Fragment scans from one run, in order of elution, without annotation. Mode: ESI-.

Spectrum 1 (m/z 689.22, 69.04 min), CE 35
352.22(484)|407.09(832)|448.25(451)|581.09(999)|591.31(619)|
626.42(939)|645.38(557)|656.42(438)|666.85(488)|670.99(485)

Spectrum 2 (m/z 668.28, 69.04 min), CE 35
254.09(613)|272.19(319)|306.14(98)|490.26(134)|596.50(115)|
608.13(175)|618.47(180)|636.28(999)|649.62(158)|650.34(477)

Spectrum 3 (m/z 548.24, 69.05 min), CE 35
219.71(70)|254.07(84)|272.17(93)|290.17(64)|306.01(299)|
307.15(425)|308.16(999)|454.35(64)|514.32(54)|532.20(57)

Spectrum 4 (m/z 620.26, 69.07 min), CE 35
197.09(64)|230.92(247)|326.20(64)|360.16(191)|378.15(999)|
439.36(72)|447.23(65)|491.45(86)|576.49(283)|586.30(92)

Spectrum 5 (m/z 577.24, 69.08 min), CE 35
302.29(999)|303.33(994)|316.32(492)|336.18(680)|388.21(471)|
407.38(478)|516.34(440)|518.35(963)|533.32(811)|534.29(747)

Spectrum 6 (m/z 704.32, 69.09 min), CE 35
215.04(79)|306.16(20)|326.14(100)|344.23(999)|359.26(179)|
378.19(51)|575.34(79)|658.28(22)|676.70(28)|686.17(63)

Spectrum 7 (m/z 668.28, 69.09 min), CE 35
254.15(491)|272.14(405)|306.14(179)|490.36(143)|539.21(117)|
608.44(103)|618.31(407)|636.37(999)|649.77(172)|650.42(438)

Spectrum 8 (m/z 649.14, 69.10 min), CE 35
272.08(242)|386.72(58)|390.33(61)|493.48(139)|503.65(60)|
572.52(66)|603.43(96)|605.18(999)|613.15(63)|630.59(154)

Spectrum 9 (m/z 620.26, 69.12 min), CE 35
179.06(106)|230.91(75)|326.16(79)|342.12(86)|360.06(223)|
378.15(999)|491.22(121)|542.34(64)|573.72(84)|576.32(320)

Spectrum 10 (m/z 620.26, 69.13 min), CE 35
231.05(153)|293.24(114)|326.22(171)|344.22(123)|360.21(271)|
361.21(87)|378.15(999)|379.20(319)|576.43(420)|577.36(238)

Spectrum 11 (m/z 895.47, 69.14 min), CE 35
523.49(204)|595.30(208)|701.60(999)|745.49(67)

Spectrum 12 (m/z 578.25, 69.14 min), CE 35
302.33(564)|303.26(956)|336.23(999)|377.34(468)|386.31(492)|
389.42(500)|407.18(465)|518.17(992)|533.71(689)|534.50(694)

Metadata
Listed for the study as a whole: Petroselinum crispum, blank sample
MS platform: LTQ-FT (Thermo Fisher Scientific)
Sample: tissue: root; cultivar: Paramount; treatment: cultivation shelf grown
Study: LC-MS analysis of parsley
